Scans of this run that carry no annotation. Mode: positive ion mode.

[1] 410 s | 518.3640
67.0565  3 / 81.0704  7 / 84.0465  15 / 84.0874  3 / 86.0991  48 / 93.0729  4 / 95.0897  3 / 102.0573  10 / 109.1035  4 / 119.0899  5 / 121.1036  3 / 125.1033  6 / 130.0529  5 / 132.1021  5 / 137.0732  55 / 170.1241  3 / 182.1161  5 / 183.1200  6 / 199.1868  13 / 201.1266  19 / 212.1217  3 / 213.1276  3 / 227.1772  12 / 229.1230  6 / 238.2201  4 / 245.1907  3 / 295.2399  3 / 296.2003  4 / 328.1926  5 / 342.2091  3 / 396.2556  3 / 404.2824  4 / 405.2838  3 / 481.2640  5 / 500.3529  8 / 518.3644  100

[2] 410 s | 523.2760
86.0963  7 / 88.0816  7 / 104.1152  4 / 107.0528  3 / 113.0249  4 / 115.0887  3 / 116.0644  7 / 119.0658  7 / 127.8374  3 / 149.1003  10 / 157.1042  4 / 159.0741  3 / 184.1102  6 / 193.0785  3 / 196.1198  8 / 199.1868  4 / 201.1419  3 / 217.1764  4 / 227.1874  6 / 270.2727  6 / 274.0949  4 / 283.2608  4 / 305.6770  3 / 332.1574  5 / 333.2161  4 / 334.6903  7 / 356.0023  3 / 359.1890  11 / 359.2126  7 / 375.0919  4 / 411.1617  6 / 460.2240  3 / 465.2338  4 / 485.2175  4 / 518.2470  3 / 523.2767  100

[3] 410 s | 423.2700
119.0910  10 / 126.0940  8 / 131.0872  8 / 134.0641  13 / 136.1119  7 / 150.1334  8 / 151.0318  6 / 156.0766  7 / 161.1211  9 / 173.9315  13 / 175.1400  15 / 180.0058  7 / 187.0985  6 / 192.1430  21 / 215.1304  7 / 218.1614  10 / 238.1503  11 / 240.1383  6 / 258.1445  18 / 263.1615  53 / 263.2072  8 / 291.1939  10 / 292.2010  7 / 293.1668  26 / 294.1722  12 / 308.1960  28 / 309.2102  10 / 319.1845  17 / 321.2008  14 / 333.1952  6 / 335.2127  10 / 340.2746  6 / 353.2634  7 / 379.2404  94 / 380.2430  25 / 405.2600  100

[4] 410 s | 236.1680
105.0713  4 / 106.0678  14 / 107.0766  30 / 108.0826  8 / 121.0913  4 / 122.0994  100 / 123.1062  12 / 131.0757  3 / 132.0856  6 / 134.1011  7 / 135.1065  6 / 136.1134  9 / 146.0984  4 / 147.1083  4 / 150.1344  8 / 160.1183  10 / 176.1453  3 / 192.1422  5 / 194.1559  4 / 218.1609  3

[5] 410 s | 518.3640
84.0475  21 / 86.0998  100 / 87.0996  8 / 91.0552  6 / 95.0889  14 / 102.0587  20 / 109.1041  9 / 123.1202  5 / 130.0500  4 / 132.1030  9 / 137.0724  49 / 138.0757  4 / 154.1595  5 / 163.1570  5 / 183.1181  18 / 185.1675  7 / 197.1418  4 / 199.1860  34 / 201.1284  25 / 202.1333  5 / 207.1805  10 / 213.1675  9 / 224.2035  6 / 227.1795  23 / 229.1252  7 / 245.1905  8 / 267.2481  5 / 296.2010  5 / 308.2363  7 / 326.2454  4 / 328.1902  4 / 336.2244  5 / 352.1936  6 / 354.2359  8 / 396.2641  4 / 518.3645  68

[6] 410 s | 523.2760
86.0990  21 / 91.0570  13 / 101.0555  18 / 133.0983  13 / 134.1007  8 / 142.0891  10 / 143.0896  7 / 146.0672  10 / 159.1178  17 / 169.1048  7 / 178.1239  10 / 186.1722  9 / 196.9575  7 / 215.1042  20 / 225.1125  7 / 227.0409  17 / 243.2068  10 / 268.9843  8 / 270.2846  20 / 273.1379  7 / 286.1133  8 / 292.9820  17 / 294.2406  15 / 302.1555  7 / 333.1950  8 / 368.2489  12 / 373.8005  7 / 376.0742  15 / 386.0508  10 / 408.2155  8 / 410.2471  8 / 441.2126  11 / 446.4776  9 / 460.3405  19 / 481.2660  8 / 523.2759  100

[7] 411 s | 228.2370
59.9507  18 / 67.0541  40 / 72.0482  86 / 77.0439  24 / 79.0569  45 / 81.0730  15 / 87.0724  47 / 89.0413  14 / 91.0571  45 / 92.0563  30 / 95.0623  19 / 100.0763  45 / 101.0875  14 / 102.0896  14 / 102.1021  38 / 116.0560  30 / 116.1080  100 / 116.9351  15 / 126.9339  14 / 129.0771  18 / 130.1280  76 / 148.0887  21 / 154.0805  32 / 165.0790  18 / 170.0931  38 / 174.1308  67 / 196.1263  13

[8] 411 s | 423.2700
73.0478  9 / 91.0581  28 / 111.0798  15 / 112.0755  12 / 133.0518  37 / 149.0488  13 / 157.0848  7 / 167.0802  5 / 186.0880  8 / 186.1343  11 / 189.0847  12 / 190.1316  6 / 190.9866  8 / 192.0878  5 / 192.1446  28 / 198.1395  8 / 218.1452  14 / 218.1607  16 / 219.1031  39 / 226.1589  6 / 240.1419  9 / 251.9581  6 / 263.1579  43 / 263.1848  9 / 291.2053  6 / 292.0293  11 / 293.1718  51 / 308.1963  53 / 349.8322  6 / 379.2423  86 / 380.2450  8 / 383.0497  18 / 392.1008  11 / 405.2601  100 / 406.2647  17 / 407.2645  10

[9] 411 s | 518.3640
72.0838  8 / 81.0744  6 / 84.0475  24 / 86.0997  100 / 91.0558  9 / 95.0902  10 / 102.0576  20 / 105.0753  3 / 109.1048  6 / 119.0890  4 / 121.1040  6 / 130.0497  7 / 132.1067  6 / 137.0725  21 / 138.0916  3 / 154.1618  12 / 155.1189  11 / 170.1200  4 / 183.1170  11 / 185.1708  11 / 187.1113  3 / 189.1695  3 / 199.1855  36 / 200.1870  5 / 201.1273  33 / 207.1801  7 / 213.1660  7 / 227.1812  15 / 229.1207  9 / 267.2480  6 / 269.1909  3 / 326.2427  5 / 328.1935  12 / 336.2244  9 / 354.2311  8 / 518.3644  25

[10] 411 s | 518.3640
72.0837  5 / 81.0724  7 / 84.0475  27 / 86.0998  100 / 91.0575  8 / 93.0731  5 / 95.0888  9 / 102.0590  18 / 109.1047  10 / 119.0884  9 / 132.1066  9 / 133.1071  4 / 137.0717  19 / 147.1195  4 / 154.1645  12 / 155.1225  4 / 183.1180  4 / 185.1685  20 / 189.1673  4 / 199.1844  51 / 201.1293  38 / 202.1313  5 / 207.1788  11 / 227.1803  14 / 229.1230  9 / 245.1915  7 / 267.2484  6 / 296.2011  3 / 308.2285  11 / 326.2373  5 / 328.1972  4 / 336.2259  5 / 342.2107  5 / 354.2325  12 / 355.2378  3 / 518.3666  36

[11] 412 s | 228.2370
66.0345  4 / 71.0868  4 / 72.0471  34 / 77.0407  10 / 79.0541  4 / 80.0627  13 / 87.0684  4 / 97.1081  4 / 100.0786  32 / 100.9533  4 / 101.9609  4 / 101.9698  5 / 102.0946  28 / 102.9526  4 / 103.1014  5 / 114.0970  18 / 116.1108  17 / 117.0691  4 / 117.1149  12 / 117.9336  4 / 122.9548  6 / 128.1468  4 / 130.1270  16 / 142.0737  4 / 144.0714  4 / 144.1409  5 / 148.9263  6 / 149.0353  4 / 158.1125  6 / 163.8003  4 / 167.0845  4 / 168.7881  4 / 184.1242  4 / 184.1748  4 / 199.1323  5 / 228.2354  100

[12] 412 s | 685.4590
86.1003  100 / 93.0770  9 / 101.0638  9 / 112.0832  9 / 113.0752  10 / 122.0995  10 / 133.1070  15 / 140.1065  17 / 167.1240  10 / 199.1865  86 / 200.1880  25 / 201.1300  69 / 209.1277  10 / 213.1690  12 / 215.1011  10 / 227.1819  28 / 229.1301  10 / 245.1950  9 / 246.1522  12 / 267.2513  14 / 281.2234  15 / 282.1741  9 / 295.2466  8 / 328.2000  15 / 334.0190  11 / 390.0825  14 / 390.2162  9 / 410.1682  10 / 430.0793  25 / 443.3162  19 / 443.4056  13 / 448.1881  9 / 493.7841  9 / 495.1470  9 / 501.2131  16 / 573.1819  11

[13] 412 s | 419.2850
83.0149  4 / 91.0582  18 / 105.0725  2 / 111.1042  4 / 112.0579  3 / 121.0132  2 / 122.0953  5 / 131.0505  3 / 131.0959  4 / 155.0703  4 / 155.0922  4 / 156.0783  3 / 165.0334  2 / 169.1287  4 / 171.0650  4 / 173.0667  2 / 181.1065  5 / 182.1088  2 / 183.1261  2 / 184.9522  5 / 186.0688  2 / 192.1441  2 / 200.1155  3 / 215.0966  2 / 243.0260  2 / 256.0270  3 / 293.1429  8 / 299.1695  2 / 304.1413  2 / 333.1575  3 / 333.1667  4 / 333.1819  6 / 348.2151  2 / 379.2521  2 / 405.2535  3 / 419.2818  100

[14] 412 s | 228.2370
72.0466  38 / 81.0716  10 / 82.0703  5 / 83.0883  4 / 85.0685  4 / 87.0708  5 / 90.0013  5 / 91.0567  8 / 95.0922  6 / 97.9702  9 / 98.0948  7 / 101.9703  5 / 102.0956  35 / 103.0556  15 / 103.0981  5 / 109.1026  4 / 116.1113  47 / 117.0687  6 / 117.0778  4 / 128.1082  5 / 129.0782  4 / 130.0373  4 / 130.1270  9 / 130.9032  6 / 131.1342  5 / 141.0643  8 / 141.0766  4 / 142.0853  4 / 144.0938  9 / 148.0889  4 / 151.0439  6 / 153.0721  7 / 165.1660  5 / 167.0855  4 / 225.9675  6 / 228.2385  100

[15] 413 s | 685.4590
71.0691  11 / 72.0869  8 / 86.1006  49 / 87.1058  7 / 121.0201  7 / 136.0672  10 / 137.0052  8 / 141.9885  10 / 145.1045  7 / 163.0991  6 / 183.1185  14 / 185.1697  9 / 192.1418  9 / 199.1863  73 / 201.1281  48 / 215.1054  8 / 227.1783  100 / 229.1277  7 / 235.1118  6 / 263.1637  7 / 265.1561  6 / 267.2577  8 / 328.1908  18 / 342.2083  11 / 374.3090  7 / 374.9208  7 / 376.0665  7 / 376.9698  10 / 379.3241  14 / 391.0843  14 / 410.9853  10 / 441.2720  10 / 455.1399  7 / 490.2075  10 / 573.1709  6 / 630.4172  6

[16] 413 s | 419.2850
69.0690  3 / 83.0113  1 / 91.0596  16 / 107.0904  2 / 111.0422  1 / 112.0491  4 / 113.0633  1 / 117.0744  3 / 129.0631  2 / 131.0527  3 / 132.0493  2 / 133.1020  3 / 143.0766  2 / 155.0702  2 / 165.0618  2 / 166.0928  2 / 169.1253  2 / 171.0101  2 / 171.0706  3 / 179.0881  3 / 179.1179  1 / 184.9466  3 / 192.1409  2 / 214.0360  1 / 218.1534  3 / 236.1743  2 / 240.1846  2 / 293.1375  2 / 333.1765  2 / 347.0807  2 / 350.1057  1 / 352.4055  2 / 362.1956  2 / 374.3001  3 / 378.3470  2 / 419.2838  100

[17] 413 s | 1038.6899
86.0994  28 / 199.1851  50 / 201.1266  30 / 207.1799  16 / 227.1803  73 / 229.1232  25 / 243.1375  8 / 245.1905  27 / 296.2002  8 / 308.2256  13 / 326.2422  33 / 328.1928  44 / 336.2219  39 / 337.2270  8 / 342.2061  31 / 354.2333  100 / 355.2358  12 / 360.2167  9 / 395.2723  16 / 413.2815  9 / 421.3132  9 / 441.2775  56 / 442.2815  10 / 449.3073  29 / 455.2939  10 / 459.2830  9 / 467.3208  55 / 468.3211  12 / 469.2611  9 / 485.3278  14 / 526.3740  8 / 554.3624  12 / 572.3730  9 / 580.4048  20 / 685.4578  50 / 686.4543  14

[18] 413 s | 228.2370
71.0516  10 / 71.0849  7 / 71.0923  5 / 72.0479  30 / 79.0594  6 / 81.0730  5 / 82.0667  5 / 83.0868  13 / 84.0479  6 / 91.0539  5 / 95.0920  5 / 100.0781  23 / 101.0800  7 / 102.0960  60 / 107.0866  9 / 116.0602  6 / 116.1108  12 / 128.0624  7 / 128.1104  5 / 128.8926  6 / 129.0802  7 / 129.8968  5 / 130.0851  5 / 130.1270  5 / 130.9139  6 / 140.0602  6 / 144.0797  5 / 144.1469  12 / 168.0833  5 / 183.0775  12 / 196.1055  6 / 213.1270  7 / 228.2359  100

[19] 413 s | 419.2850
66.0413  1 / 83.0031  1 / 91.0571  17 / 92.0620  3 / 103.0631  3 / 111.0439  1 / 112.0508  2 / 122.0997  2 / 123.0294  1 / 136.1108  2 / 142.0632  3 / 145.0979  2 / 146.0818  1 / 155.0701  3 / 171.0653  3 / 174.1386  1 / 176.1149  1 / 184.9582  2 / 187.0793  2 / 193.0923  2 / 195.1226  1 / 199.1000  4 / 207.1250  1 / 209.1375  1 / 223.1634  2 / 236.1526  1 / 263.1538  2 / 293.1420  4 / 304.1537  1 / 319.1795  2 / 333.1771  3 / 334.1736  3 / 374.3095  3 / 376.3235  3 / 405.2553  6 / 419.2829  100

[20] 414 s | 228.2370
72.0463  8 / 77.0453  6 / 80.0567  4 / 85.0396  4 / 86.1021  4 / 91.0583  5 / 98.0979  4 / 100.0760  6 / 100.9628  4 / 101.9619  7 / 102.0944  21 / 114.0937  4 / 116.1113  24 / 126.0976  7 / 128.0510  4 / 129.1057  5 / 130.1261  9 / 131.0880  4 / 141.0693  15 / 141.9701  4 / 144.0839  5 / 148.0970  4 / 154.0668  6 / 157.1025  4 / 166.9792  9 / 167.0744  16 / 167.2179  4 / 168.0988  5 / 171.0737  6 / 200.0626  5 / 226.0818  5 / 228.2380  100

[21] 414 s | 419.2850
81.0755  1 / 91.0582  18 / 92.0616  2 / 97.0273  2 / 103.0565  2 / 108.0874  1 / 111.0474  1 / 112.0509  4 / 114.9795  1 / 131.0780  1 / 132.0580  1 / 149.1004  2 / 155.0742  3 / 159.1188  1 / 171.0669  2 / 173.1333  1 / 181.1024  1 / 184.9499  5 / 207.1216  2 / 240.1392  1 / 241.1853  1 / 245.0867  1 / 256.0178  1 / 263.1598  1 / 293.1412  13 / 294.1421  4 / 309.1944  1 / 333.1694  12 / 334.1628  2 / 334.1962  2 / 349.0779  1 / 374.2997  3 / 378.0729  1 / 383.0570  1 / 402.2216  1 / 419.2832  100

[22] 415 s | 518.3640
84.0474  8 / 86.0999  17 / 95.0865  3 / 102.0597  8 / 137.0726  75 / 138.0758  3 / 154.1655  3 / 156.0956  2 / 185.1712  2 / 199.1796  6 / 201.1310  7 / 207.1763  2 / 213.1670  2 / 329.1534  4 / 376.2848  3 / 518.3649  100

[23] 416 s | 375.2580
83.9787  4 / 88.0240  4 / 91.0543  12 / 97.1063  6 / 108.0422  4 / 111.0444  4 / 112.0758  4 / 118.0716  4 / 119.0910  9 / 127.0438  5 / 133.0369  5 / 137.0165  4 / 142.0754  7 / 142.9747  9 / 143.0925  9 / 148.1244  8 / 152.0747  5 / 167.9646  5 / 169.1020  7 / 182.0207  5 / 183.1097  6 / 206.0916  5 / 210.0220  9 / 227.1548  10 / 235.8347  5 / 236.8259  6 / 248.1011  6 / 249.1138  23 / 249.1622  5 / 264.1688  20 / 277.1542  10 / 286.0253  7 / 289.1414  8 / 304.0290  6 / 306.0362  4 / 375.2551  100

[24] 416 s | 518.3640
84.0463  2 / 86.0992  14 / 102.0596  3 / 132.1065  3 / 137.0716  77 / 138.0721  4 / 154.1617  4 / 169.0952  3 / 199.1864  6 / 201.1240  5 / 305.9861  2 / 376.2896  3 / 411.3490  3 / 431.3424  3 / 500.3611  7 / 518.3646  100

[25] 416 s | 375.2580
79.0071  2 / 81.0743  6 / 86.0659  6 / 92.0588  2 / 93.0681  4 / 106.0524  11 / 107.0838  4 / 109.0324  5 / 111.0400  2 / 117.0744  2 / 121.1072  7 / 131.0865  5 / 136.0715  2 / 140.1188  2 / 142.0509  2 / 148.1104  2 / 155.0683  2 / 157.1080  2 / 158.1026  7 / 159.0522  3 / 164.0258  2 / 167.0427  3 / 168.9851  2 / 191.9876  4 / 214.1705  4 / 219.1690  2 / 236.1299  11 / 247.9945  2 / 249.1130  3 / 253.1741  2 / 275.1565  4 / 281.8088  2 / 289.1470  13 / 292.1512  5 / 335.3514  5 / 375.2594  100

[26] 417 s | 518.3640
72.0833  4 / 84.0500  3 / 86.0999  23 / 95.0863  3 / 132.1003  2 / 137.0730  73 / 138.0746  3 / 183.1123  3 / 199.1867  4 / 201.1282  8 / 224.2025  4 / 227.1775  6 / 248.1039  4 / 249.0899  3 / 354.2229  3 / 369.2451  2 / 404.3037  3 / 502.1123  3 / 518.3644  100

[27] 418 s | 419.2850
81.0725  1 / 83.0156  1 / 91.0581  2 / 109.1066  1 / 112.0502  1 / 134.0332  1 / 142.0601  1 / 142.0716  1 / 147.1084  2 / 155.0725  1 / 171.0709  3 / 175.1416  1 / 188.1058  1 / 192.1421  1 / 199.1010  2 / 200.1449  1 / 242.0262  1 / 263.1610  3 / 276.1541  1 / 276.2031  1 / 282.1902  1 / 291.1768  1 / 292.1263  1 / 293.1443  14 / 293.1778  2 / 294.1405  1 / 308.1890  2 / 319.1580  1 / 333.1776  3 / 335.2184  1 / 376.0635  2 / 379.2395  9 / 379.3481  1 / 405.2612  6 / 405.2954  1 / 419.2834  100

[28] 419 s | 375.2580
88.0438  2 / 93.0612  3 / 96.0502  1 / 98.0090  2 / 100.9948  1 / 122.1043  1 / 127.0405  3 / 133.0643  1 / 141.9711  4 / 142.0518  2 / 142.9762  2 / 145.1062  2 / 159.0422  3 / 168.9691  2 / 170.1068  5 / 175.1004  1 / 185.0955  2 / 190.1189  3 / 210.0683  2 / 218.1477  1 / 226.9700  1 / 237.1478  3 / 240.1018  1 / 248.9710  1 / 249.1116  10 / 250.0889  1 / 250.1120  2 / 251.9524  3 / 292.9872  2 / 293.9819  2 / 303.1750  2 / 305.9905  3 / 307.0056  1 / 311.0909  2 / 352.8361  1 / 375.2574  100

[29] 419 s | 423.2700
147.1101  4 / 159.1042  3 / 160.1159  4 / 175.1384  3 / 186.1050  4 / 192.1431  18 / 200.1472  3 / 214.1260  5 / 218.1576  23 / 263.1571  49 / 264.1573  8 / 291.1829  3 / 293.1679  40 / 294.1751  3 / 308.1928  40 / 309.1965  10 / 310.1826  3 / 319.1836  4 / 333.2056  4 / 334.2144  7 / 335.2171  7 / 379.2416  100 / 380.2464  21 / 405.2576  100 / 406.2609  25 / 407.2653  4

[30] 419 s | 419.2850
83.0141  1 / 93.0743  1 / 98.0368  2 / 100.0844  1 / 111.0455  1 / 118.0677  1 / 142.0629  4 / 155.0719  2 / 174.1398  1 / 179.1679  1 / 184.1246  1 / 186.0977  2 / 191.1192  2 / 192.1430  7 / 192.1531  1 / 218.1545  11 / 222.0731  2 / 253.1863  1 / 254.1656  1 / 263.1562  9 / 278.8630  1 / 284.1713  2 / 293.1453  13 / 293.1722  5 / 308.1891  3 / 308.2060  2 / 309.1985  1 / 319.1919  1 / 333.1759  3 / 333.1961  3 / 334.1957  1 / 347.2182  1 / 379.2384  14 / 387.2561  1 / 405.2564  24 / 419.2846  100

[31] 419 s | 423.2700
147.1112  4 / 149.0543  4 / 149.1263  3 / 186.0973  5 / 187.0973  3 / 192.1430  13 / 200.1491  4 / 214.1248  5 / 218.1600  23 / 240.1375  3 / 263.1572  57 / 264.1627  10 / 291.1865  4 / 293.1691  42 / 294.1752  6 / 308.1909  24 / 309.1934  5 / 319.1814  6 / 333.2026  4 / 334.2075  9 / 335.2180  10 / 379.2427  100 / 380.2457  23 / 405.2580  90 / 406.2616  29

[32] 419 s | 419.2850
105.0706  3 / 117.0706  2 / 121.0945  2 / 127.0389  2 / 130.0605  2 / 147.1161  4 / 155.0721  4 / 163.0229  3 / 170.1030  3 / 171.0669  2 / 174.1229  2 / 175.1385  2 / 182.1091  2 / 187.1538  3 / 188.1144  3 / 192.1437  11 / 203.1295  2 / 218.1619  12 / 252.2866  2 / 263.1554  28 / 277.9945  3 / 292.9886  2 / 293.1382  6 / 293.1650  16 / 308.1883  8 / 319.1829  2 / 321.2307  2 / 333.1940  5 / 334.1841  2 / 334.2042  3 / 335.2074  3 / 337.4139  2 / 379.2452  36 / 405.2446  6 / 405.2634  34 / 419.2832  100

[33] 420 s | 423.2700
186.0937  5 / 192.1431  19 / 214.1250  4 / 218.1594  15 / 263.1577  53 / 264.1610  8 / 293.1689  31 / 294.1714  3 / 308.1902  22 / 309.1952  5 / 319.1835  6 / 333.2003  5 / 334.2069  6 / 335.2111  4 / 379.2418  85 / 380.2446  19 / 381.2531  3 / 405.2569  100 / 406.2627  21

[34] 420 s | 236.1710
105.0738  4 / 106.0673  16 / 107.0756  28 / 108.0826  7 / 120.0853  3 / 121.0906  4 / 122.1000  100 / 123.1042  8 / 131.0764  3 / 132.0852  3 / 134.0993  3 / 135.1086  5 / 136.1136  5 / 146.1002  5 / 150.1316  14 / 160.1158  4 / 178.1276  4

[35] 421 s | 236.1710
105.0729  3 / 106.0689  13 / 107.0767  24 / 108.0812  6 / 120.0851  4 / 122.1001  100 / 123.1042  11 / 134.1003  5 / 135.1068  5 / 136.1147  3 / 146.0999  7 / 150.1319  11 / 178.1263  6 / 192.1434  3

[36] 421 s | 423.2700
147.1075  3 / 159.1133  4 / 186.0943  4 / 187.0945  3 / 192.1417  12 / 193.1453  3 / 214.1230  6 / 218.1595  17 / 263.1571  48 / 264.1591  6 / 291.1870  6 / 293.1685  30 / 294.1698  7 / 308.1907  20 / 309.1967  5 / 319.1805  7 / 333.1990  4 / 334.2074  8 / 335.2118  6 / 379.2408  94 / 380.2437  23 / 405.2574  100 / 406.2605  24 / 407.2632  3

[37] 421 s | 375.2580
91.0606  3 / 93.0757  4 / 97.0320  3 / 99.0114  2 / 99.0830  4 / 103.0591  2 / 107.0886  4 / 128.0643  3 / 140.9778  2 / 142.0536  3 / 155.0714  13 / 164.0152  2 / 168.9655  4 / 170.0954  4 / 183.1060  4 / 195.1107  9 / 207.9934  3 / 220.9959  10 / 225.9194  3 / 226.1288  2 / 233.0095  3 / 244.0935  3 / 246.1301  5 / 249.1005  3 / 250.9424  2 / 251.9513  5 / 252.9399  5 / 252.9607  4 / 278.8855  4 / 281.2184  10 / 292.9767  10 / 293.9867  5 / 305.9854  6 / 331.3104  2 / 344.0610  3 / 375.2562  100

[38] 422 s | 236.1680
106.0683  17 / 107.0758  28 / 108.0836  6 / 121.0924  5 / 122.0999  100 / 123.1033  10 / 131.0756  3 / 134.1016  4 / 135.1086  4 / 136.1164  3 / 146.0983  7 / 149.1234  4 / 150.1304  10 / 160.1161  3 / 178.1258  7 / 192.1427  4 / 194.1582  5 / 236.1668  3

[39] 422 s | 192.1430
77.0423  6 / 78.9877  7 / 80.9838  4 / 91.0596  8 / 92.0534  5 / 93.0756  5 / 103.0499  4 / 106.0703  36 / 107.0510  19 / 107.0765  12 / 107.0899  3 / 108.0843  8 / 115.0580  4 / 118.0677  14 / 119.0755  10 / 120.0848  46 / 121.0926  25 / 122.0977  19 / 130.0666  3 / 132.0879  5 / 134.0989  100 / 135.1046  14 / 136.1138  4 / 144.0832  4 / 148.1166  22 / 149.1153  7 / 149.1310  3 / 150.1253  4 / 159.1110  6 / 186.9596  3

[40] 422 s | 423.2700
122.1024  3 / 147.1050  4 / 149.0502  5 / 149.1248  3 / 160.1133  4 / 186.0971  6 / 192.1430  24 / 200.1542  3 / 214.1254  6 / 218.1604  24 / 219.1576  5 / 236.1771  4 / 263.1576  59 / 264.1639  13 / 291.1899  7 / 293.1690  46 / 294.1725  6 / 307.1746  5 / 308.1913  39 / 309.1872  3 / 319.1793  8 / 333.2011  8 / 334.2066  14 / 335.2144  6 / 379.2435  100 / 380.2462  16 / 405.2571  96 / 406.2563  25
